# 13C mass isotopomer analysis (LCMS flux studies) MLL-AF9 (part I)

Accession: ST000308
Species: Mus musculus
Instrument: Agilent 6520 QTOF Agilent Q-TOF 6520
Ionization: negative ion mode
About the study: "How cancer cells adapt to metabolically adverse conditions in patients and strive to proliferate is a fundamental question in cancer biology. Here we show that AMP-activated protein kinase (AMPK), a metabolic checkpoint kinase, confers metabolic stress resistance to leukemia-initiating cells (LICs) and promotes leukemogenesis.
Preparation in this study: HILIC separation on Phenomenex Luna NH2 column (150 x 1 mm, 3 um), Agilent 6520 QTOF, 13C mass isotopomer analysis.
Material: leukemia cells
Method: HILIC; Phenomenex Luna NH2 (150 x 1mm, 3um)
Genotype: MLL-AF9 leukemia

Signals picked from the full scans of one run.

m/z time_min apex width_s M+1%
235.181 2.33 1.8e4 4 -
693.656 2.33 8.3e3 3 -
478.296 2.33 7.4e3 5 -
530.302 2.34 3.9e5 6 25
554.346 2.34 2.6e5 5 28
480.309 2.34 8.9e4 6 26
580.360 2.34 5.6e4 5 32
566.381 2.34 2.4e4 6 31
255.232 2.34 1.9e4 7 21
552.331 2.34 1.9e4 5 31
506.325 2.34 1.8e4 6 30
1025.638 2.34 1.4e4 5 57
526.317 2.34 1.3e4 5 -
492.346 2.34 9.7e3 7 40
514.309 2.34 7.5e3 5 -
1051.655 2.34 7.5e3 5 57
564.354 2.34 7.1e3 6 37
558.332 2.36 1.8e5 8 30
582.377 2.36 1.1e5 6 30
540.365 2.36 7.9e4 5 33
508.340 2.36 3.6e4 7 29
542.340 2.36 3.6e4 8 31
1053.667 2.36 1.3e4 6 58
1011.655 2.36 8.4e3 6 50
516.322 2.38 1.2e5 7 26
466.328 2.38 3.5e4 7 -
388.154 2.38 3.3e4 7 28
1039.682 2.38 6.8e3 6 53
544.348 2.39 3.2e4 5 -
332.058 2.39 1.9e4 7 17
277.059 2.41 1.0e4 8 17
656.405 2.41 7.2e3 9 41
782.511 2.43 9.1e3 13 45
590.362 2.44 6.1e3 8 41
390.168 2.46 8.4e3 6 29
842.624 2.46 7.1e3 41 58
808.535 2.46 6.5e3 24 53
248.972 2.48 3.9e4 44 -
750.543 2.49 2.9e4 30 50
700.528 2.49 2.5e4 30 49
846.648 2.49 1.1e4 51 -
726.543 2.53 1.3e4 103 -
473.281 2.53 7.9e3 6 32
111.019 2.53 7.6e3 11 13
421.226 2.54 8.6e4 7 23
421.303 2.58 2.9e4 8 27
528.273 2.58 1.0e4 7 30
321.209 2.58 6.9e3 6 -
445.351 2.59 8.8e3 15 29
770.480 2.59 7.8e3 17 45
307.194 2.59 6.4e3 7 19
293.178 2.63 2.6e4 7 16
865.503 2.64 1.1e5 8 55
353.204 2.66 6.0e3 8 27
465.303 2.68 3.4e4 9 32
309.173 2.68 8.0e3 7 18
279.161 2.68 7.6e3 7 -
841.503 2.69 1.7e4 8 53
810.537 2.69 7.8e3 44 52
339.199 2.71 9.2e4 7 22
429.079 2.71 1.8e4 7 29
265.147 2.73 4.6e4 8 15
791.487 2.74 4.3e4 10 48
325.183 2.76 1.5e5 8 21
843.519 2.76 1.3e4 12 51
524.277 2.76 1.1e4 9 32
817.503 2.78 6.2e4 10 53
500.277 2.79 5.4e4 9 32
183.011 2.79 1.2e4 11 14
569.252 2.79 6.1e3 10 35
488.313 2.81 5.9e3 10 37
302.065 2.81 5.9e3 28 -
311.168 2.83 1.7e5 8 20
460.282 2.83 1.2e4 8 27
555.238 2.83 1.1e4 9 39
767.487 2.83 7.4e3 10 -
462.298 2.84 7.5e4 9 25
279.038 2.84 7.2e4 27 16
869.532 2.84 7.5e3 15 47
476.277 2.86 3.4e4 10 26
436.283 2.88 2.9e5 9 23
478.293 2.88 7.7e4 10 26
297.152 2.88 6.0e4 9 17
243.061 2.88 2.8e4 27 17
281.036 2.89 2.7e4 27 22
717.471 2.89 2.0e4 11 46
494.242 2.89 6.6e3 11 26
743.488 2.91 2.5e4 10 44
452.277 2.93 1.4e5 11 24
917.601 2.93 9.4e3 9 60
480.309 2.94 4.0e5 11 25
464.313 2.94 1.1e5 12 26
769.503 2.94 3.5e4 12 49
538.266 2.94 1.1e4 14 31
961.627 2.94 6.8e3 8 63
933.596 2.94 5.9e3 9 52
793.502 2.96 4.8e4 16 52
819.519 2.99 1.5e5 12 50
438.296 2.99 4.5e4 13 25
736.471 3.04 8.2e3 28 56
